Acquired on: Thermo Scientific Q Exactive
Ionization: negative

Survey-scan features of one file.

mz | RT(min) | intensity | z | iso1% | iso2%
166.994 | 2.93 | 9.3e4 | - | - | -
164.042 | 2.93 | 8.2e4 | - | - | -
103.025 | 2.93 | 5.8e4 | - | - | -
328.984 | 2.93 | 3.4e4 | - | - | -
133.051 | 2.95 | 5.7e4 | - | - | -
159.939 | 2.95 | 5.6e4 | - | - | -
219.077 | 2.95 | 4.9e4 | - | - | -
307.095 | 2.95 | 3.5e4 | - | - | -
254.080 | 2.96 | 2.8e5 | 1 | 9 | 33
177.077 | 2.96 | 9.2e4 | - | - | -
118.066 | 2.96 | 4.3e4 | - | - | -
225.062 | 2.96 | 3.0e4 | - | - | -
204.064 | 2.96 | 2.8e4 | - | - | -
142.066 | 2.96 | 2.8e4 | - | - | -
244.100 | 2.97 | 2.0e5 | - | - | -
179.038 | 2.97 | 1.6e5 | - | - | -
88.040 | 2.97 | 1.2e5 | - | - | -
136.862 | 2.97 | 1.2e5 | - | - | -
116.051 | 2.97 | 1.1e5 | - | - | -
285.086 | 2.97 | 1.1e5 | - | - | -
222.030 | 2.97 | 6.5e4 | - | - | -
249.049 | 2.97 | 6.3e4 | - | - | -
328.078 | 2.97 | 5.4e4 | - | - | -
437.214 | 2.97 | 5.4e4 | - | - | -
216.088 | 2.97 | 3.8e4 | - | - | -
83.050 | 2.97 | 3.0e4 | - | - | -
153.092 | 2.97 | 2.8e4 | - | - | -
219.101 | 2.97 | 2.7e4 | - | - | -
140.963 | 2.98 | 2.9e5 | - | - | -
146.082 | 2.98 | 1.7e5 | - | - | -
144.045 | 2.98 | 1.3e5 | - | - | -
300.106 | 2.98 | 6.7e4 | - | - | -
165.056 | 2.98 | 6.6e4 | - | - | -
165.069 | 2.98 | 5.0e4 | - | - | -
243.103 | 2.98 | 4.6e4 | - | - | -
157.077 | 2.98 | 4.1e4 | - | - | -
224.023 | 2.98 | 3.6e4 | - | - | -
84.009 | 2.98 | 2.9e4 | - | - | -
162.056 | 2.99 | 1.5e5 | - | - | -
158.061 | 2.99 | 4.3e4 | - | - | -
322.077 | 2.99 | 3.8e4 | - | - | -
157.037 | 2.99 | 3.1e4 | - | - | -
157.994 | 2.99 | 3.0e4 | - | - | -
98.949 | 2.99 | 2.8e4 | - | - | -
156.067 | 2.99 | 2.7e4 | - | - | -
114.936 | 3.00 | 1.5e5 | - | - | -
164.138 | 3.00 | 1.3e5 | - | - | -
234.976 | 3.00 | 9.5e4 | - | - | -
181.009 | 3.00 | 7.6e4 | - | - | -
218.206 | 3.00 | 6.5e4 | - | - | -
216.041 | 3.00 | 4.1e4 | - | - | -
141.071 | 3.01 | 2.9e5 | - | - | -
127.897 | 3.01 | 2.8e5 | - | - | -
175.025 | 3.01 | 1.2e5 | - | - | -
246.981 | 3.01 | 9.9e4 | - | - | -
253.031 | 3.01 | 9.8e4 | - | - | -
236.971 | 3.01 | 4.0e4 | - | - | -
145.971 | 3.01 | 2.8e4 | - | - | -
256.977 | 3.02 | 9.8e4 | - | - | -
136.040 | 3.02 | 6.7e4 | - | - | -
151.026 | 3.03 | 5.4e4 | - | - | -
286.974 | 3.03 | 3.6e4 | - | - | -
78.919 | 3.03 | 3.0e4 | - | - | -
303.029 | 3.03 | 2.8e4 | - | - | -
299.150 | 3.03 | 2.8e4 | - | - | -
172.106 | 3.03 | 2.7e4 | - | - | -
341.076 | 3.04 | 4.1e4 | - | - | -
101.981 | 3.04 | 3.6e4 | - | - | -
91.030 | 3.04 | 2.7e4 | - | - | -
204.971 | 3.05 | 8.0e4 | - | - | -
295.050 | 3.05 | 4.7e4 | - | - | -
270.942 | 3.05 | 3.1e4 | - | - | -
319.094 | 3.06 | 1.6e5 | - | - | -
161.065 | 3.06 | 3.8e4 | - | - | -
401.097 | 3.06 | 3.6e4 | - | - | -
113.036 | 3.06 | 2.8e4 | - | - | -
87.020 | 3.06 | 2.7e4 | - | - | -
169.087 | 3.07 | 1.2e5 | - | - | -
83.050 | 3.07 | 3.4e4 | - | - | -
229.144 | 3.07 | 3.4e4 | - | - | -
124.052 | 3.09 | 9.5e4 | - | - | -
123.989 | 3.09 | 4.1e4 | - | - | -
163.061 | 3.10 | 2.9e4 | - | - | -
311.975 | 3.10 | 2.7e4 | - | - | -
134.866 | 3.11 | 2.9e5 | - | - | -
208.985 | 3.11 | 2.9e5 | - | - | -
322.069 | 3.11 | 1.3e5 | - | - | -
83.001 | 3.11 | 6.5e4 | - | - | -
116.035 | 3.12 | 2.8e5 | - | - | -
103.957 | 3.12 | 4.7e4 | - | - | -
288.013 | 3.12 | 3.1e4 | - | - | -
74.024 | 3.13 | 1.1e5 | - | - | -
83.050 | 3.13 | 4.5e4 | - | - | -
180.981 | 3.13 | 4.1e4 | - | - | -
84.022 | 3.13 | 4.0e4 | - | - | -
215.104 | 3.13 | 4.0e4 | - | - | -
315.181 | 3.13 | 3.1e4 | - | - | -
406.070 | 3.13 | 2.7e4 | - | - | -
72.009 | 3.13 | 2.7e4 | - | - | -
124.052 | 3.13 | 1.9e5 | - | - | -
131.084 | 3.13 | 8.9e4 | - | - | -
237.209 | 3.13 | 7.3e4 | - | - | -
114.936 | 3.14 | 1.6e5 | - | - | -
102.020 | 3.15 | 1.1e5 | - | - | -
197.082 | 3.15 | 4.1e4 | - | - | -
156.030 | 3.15 | 3.9e4 | - | - | -
215.129 | 3.15 | 3.8e4 | - | - | -
170.046 | 3.15 | 3.1e4 | - | - | -
384.088 | 3.16 | 2.3e5 | - | - | -
173.045 | 3.16 | 1.8e5 | - | - | -
259.073 | 3.16 | 1.6e5 | - | - | -
184.958 | 3.16 | 1.3e5 | - | - | -
165.040 | 3.16 | 1.0e5 | - | - | -
167.021 | 3.16 | 9.6e4 | - | - | -
279.094 | 3.16 | 8.4e4 | - | - | -
185.022 | 3.16 | 8.2e4 | - | - | -
238.091 | 3.16 | 7.9e4 | - | - | -
250.068 | 3.16 | 7.8e4 | - | - | -
475.190 | 3.16 | 7.3e4 | - | - | -
149.045 | 3.16 | 7.1e4 | - | - | -
238.088 | 3.16 | 6.9e4 | - | - | -
349.081 | 3.16 | 6.3e4 | - | - | -
181.029 | 3.16 | 6.1e4 | - | - | -
221.067 | 3.16 | 6.0e4 | - | - | -
247.119 | 3.16 | 5.6e4 | - | - | -
497.172 | 3.16 | 5.2e4 | - | - | -
261.098 | 3.16 | 5.1e4 | - | - | -
196.073 | 3.16 | 4.8e4 | - | - | -
215.067 | 3.16 | 4.7e4 | - | - | -
177.040 | 3.16 | 4.4e4 | - | - | -
257.103 | 3.16 | 4.2e4 | - | - | -
262.003 | 3.16 | 4.2e4 | - | - | -
185.045 | 3.16 | 4.2e4 | - | - | -
344.099 | 3.16 | 4.1e4 | - | - | -
126.020 | 3.16 | 4.1e4 | - | - | -
133.014 | 3.16 | 3.9e4 | - | - | -
125.036 | 3.16 | 3.8e4 | - | - | -
139.051 | 3.16 | 3.7e4 | - | - | -
418.000 | 3.16 | 3.7e4 | - | - | -
531.084 | 3.16 | 3.7e4 | - | - | -
144.992 | 3.16 | 3.4e4 | - | - | -
165.067 | 3.16 | 3.0e4 | - | - | -
206.049 | 3.16 | 2.9e4 | - | - | -
135.030 | 3.17 | 2.9e5 | - | - | -
171.066 | 3.17 | 2.8e5 | 1 | 8 | -
249.022 | 3.17 | 2.4e5 | - | - | -
125.007 | 3.17 | 1.9e5 | - | - | -
231.087 | 3.17 | 1.8e5 | - | - | -
278.070 | 3.17 | 1.6e5 | - | - | -
203.092 | 3.17 | 1.4e5 | - | - | -
350.109 | 3.17 | 1.4e5 | - | - | -
263.113 | 3.17 | 1.3e5 | - | - | -
337.044 | 3.17 | 1.3e5 | - | - | -
201.113 | 3.17 | 1.3e5 | - | - | -
105.019 | 3.17 | 1.3e5 | - | - | -
200.020 | 3.17 | 1.2e5 | - | - | -
245.103 | 3.17 | 1.1e5 | - | - | -
173.057 | 3.17 | 1.1e5 | - | - | -
181.014 | 3.17 | 1.0e5 | - | - | -
207.956 | 3.17 | 1.0e5 | - | - | -
125.004 | 3.17 | 9.5e4 | - | - | -
527.134 | 3.17 | 9.4e4 | - | - | -
203.056 | 3.17 | 9.4e4 | - | - | -
217.072 | 3.17 | 9.0e4 | - | - | -
173.093 | 3.17 | 8.8e4 | - | - | -
144.030 | 3.17 | 8.7e4 | - | - | -
182.046 | 3.17 | 7.4e4 | - | - | -
125.097 | 3.17 | 6.6e4 | - | - | -
199.038 | 3.17 | 6.5e4 | - | - | -
182.997 | 3.17 | 6.5e4 | - | - | -
299.092 | 3.17 | 6.4e4 | - | - | -
360.071 | 3.17 | 6.3e4 | - | - | -
276.055 | 3.17 | 5.7e4 | - | - | -
145.062 | 3.17 | 5.5e4 | - | - | -
230.103 | 3.17 | 5.4e4 | - | - | -
199.061 | 3.17 | 5.2e4 | - | - | -
191.056 | 3.17 | 5.2e4 | - | - | -
132.030 | 3.17 | 4.6e4 | - | - | -
157.014 | 3.17 | 4.6e4 | - | - | -
199.969 | 3.17 | 4.5e4 | - | - | -
319.140 | 3.17 | 4.4e4 | - | - | -
172.025 | 3.17 | 4.4e4 | - | - | -
294.094 | 3.17 | 4.3e4 | - | - | -
167.046 | 3.17 | 3.7e4 | - | - | -
287.034 | 3.17 | 3.6e4 | - | - | -
287.114 | 3.17 | 3.6e4 | - | - | -
194.960 | 3.17 | 3.5e4 | - | - | -
245.139 | 3.17 | 3.5e4 | - | - | -
158.020 | 3.17 | 3.4e4 | - | - | -
217.035 | 3.17 | 3.2e4 | - | - | -
164.000 | 3.17 | 3.1e4 | - | - | -
345.155 | 3.17 | 2.8e4 | - | - | -
207.030 | 3.17 | 2.8e4 | - | - | -
252.055 | 3.18 | 2.9e5 | 1 | 10 | -
96.960 | 3.18 | 2.3e5 | - | - | -
122.976 | 3.18 | 2.3e5 | - | - | -
219.087 | 3.18 | 2.3e5 | - | - | -
154.966 | 3.18 | 2.1e5 | - | - | -
150.023 | 3.18 | 9.4e4 | - | - | -
201.040 | 3.18 | 8.0e4 | - | - | -
